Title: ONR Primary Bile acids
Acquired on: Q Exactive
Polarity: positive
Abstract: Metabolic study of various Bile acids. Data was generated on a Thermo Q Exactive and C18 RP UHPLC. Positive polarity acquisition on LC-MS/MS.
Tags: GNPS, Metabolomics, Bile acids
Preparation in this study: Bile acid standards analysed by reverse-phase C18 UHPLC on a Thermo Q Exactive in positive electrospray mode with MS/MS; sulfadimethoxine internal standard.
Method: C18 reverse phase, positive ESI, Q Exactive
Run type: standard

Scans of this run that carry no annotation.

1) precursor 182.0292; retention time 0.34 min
113.9637 24
116.9658 11
130.9821 13
131.9742 9
140.0685 4
144.9976 14
156.9978 7
159.0133 100
159.9688 6
160.0136 5

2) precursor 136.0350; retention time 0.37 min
97.0077 10
99.0033 15
113.0189 39
122.0193 100
136.0350 31

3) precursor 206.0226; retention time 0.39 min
59.9037 5
155.0107 7
173.0219 13
183.0064 100
184.9856 25
201.0176 5
203.9262 5
206.0224 12

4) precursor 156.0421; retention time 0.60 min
72.9374 41
74.0967 17
74.9378 11
90.9477 17
113.9637 63
114.9657 10
115.9641 29
130.0628 11
131.9738 25
156.0421 100

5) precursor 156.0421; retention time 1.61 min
72.9373 34
74.0967 18
74.9378 9
90.9476 14
113.9637 49
115.9640 22
130.0628 8
131.9741 17
133.9749 6
156.0421 100

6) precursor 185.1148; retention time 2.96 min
84.9598 100
102.9702 13
107.9709 6
125.9862 10
143.9964 13
162.0079 14
167.0488 7
185.1151 24

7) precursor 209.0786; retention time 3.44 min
84.9598 100
102.9701 18
123.0797 8
125.9863 17
143.9972 22
149.0598 20
151.0754 8
176.9806 10
186.9651 21
209.0786 14

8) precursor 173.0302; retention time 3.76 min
89.9400 5
99.0034 12
107.9505 4
122.0192 59
125.9610 5
130.9664 9
132.0032 13
148.9771 21
150.0142 100

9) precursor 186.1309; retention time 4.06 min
61.0110 34
74.0966 27
79.0212 59
84.9599 39
93.0369 65
95.0159 38
118.9921 16
145.1043 20
163.1149 100
182.1542 16

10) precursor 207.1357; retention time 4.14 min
84.9598 100
102.9704 12
115.9645 3
120.9803 4
125.9864 17
143.9969 26
149.0595 7
207.1363 13

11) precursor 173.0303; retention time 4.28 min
99.0032 12
122.0193 65
125.9610 4
130.9667 8
132.0035 13
148.9771 20
150.0143 100

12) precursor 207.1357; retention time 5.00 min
84.9599 100
102.9703 18
115.9643 6
120.9810 4
125.9865 18
143.9969 28
149.0596 5
207.1359 8

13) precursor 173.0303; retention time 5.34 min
99.0033 14
122.0193 68
130.9666 4
132.0036 16
145.0360 3
148.9775 10
149.9406 4
150.0143 100

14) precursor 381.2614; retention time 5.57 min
59.9996 2
69.0560 2
77.8980 2
171.0628 39
173.0789 4
177.9747 2
193.8771 3
194.0526 2
293.1703 2
381.2615 100

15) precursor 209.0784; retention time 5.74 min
84.9598 100
86.1195 7
102.9699 14
117.9595 10
125.9863 14
143.9965 24
149.0596 14
172.1380 6
186.9640 9
209.0786 18

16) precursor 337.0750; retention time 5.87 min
89.9993 4
219.7698 3
273.2814 4
337.0737 100

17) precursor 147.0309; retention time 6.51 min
64.9276 3
97.0078 4
122.0192 6
123.9644 12
124.0149 100
142.0254 11
147.0309 4

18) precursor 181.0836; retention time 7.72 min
56.9652 25
74.0968 7
97.9913 6
98.9615 6
113.9641 8
116.0014 6
116.9719 100
123.0415 7
139.9877 30
140.0683 38

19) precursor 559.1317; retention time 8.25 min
62.9409 5
91.8679 6
182.9744 6
293.0700 6
559.1310 100

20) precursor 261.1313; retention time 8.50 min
58.0657 9
238.1395 7
261.1315 100

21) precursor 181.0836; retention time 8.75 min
57.9351 6
74.0965 6
98.9611 6
113.9637 9
116.9718 100
123.0417 15
123.0802 8
139.9878 36
140.0680 58
181.0846 11

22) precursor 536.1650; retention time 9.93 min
73.0471 22
91.0574 18
149.0448 26
167.0554 41
239.0950 9
281.0509 14
299.0617 100
300.0623 11
344.9764 14
415.0366 9

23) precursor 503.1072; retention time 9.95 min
73.0471 17
91.0574 41
149.0449 30
167.0555 70
239.0954 18
281.0514 11
299.0616 100
300.0627 11
344.9760 20
415.0383 11

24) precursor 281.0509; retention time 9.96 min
90.9147 43
266.9998 100
281.0515 54

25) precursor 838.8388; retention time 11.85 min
90.9767 28
91.8663 9
158.9644 48
226.9517 100
294.9403 6
362.9269 22
430.9143 9
464.9201 4
513.5909 5
654.6190 4

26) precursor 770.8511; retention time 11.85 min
90.9768 38
91.8688 7
158.9643 61
212.0181 5
226.9516 100
294.9394 5
362.9253 23
380.4114 5
430.9158 8
748.7204 6
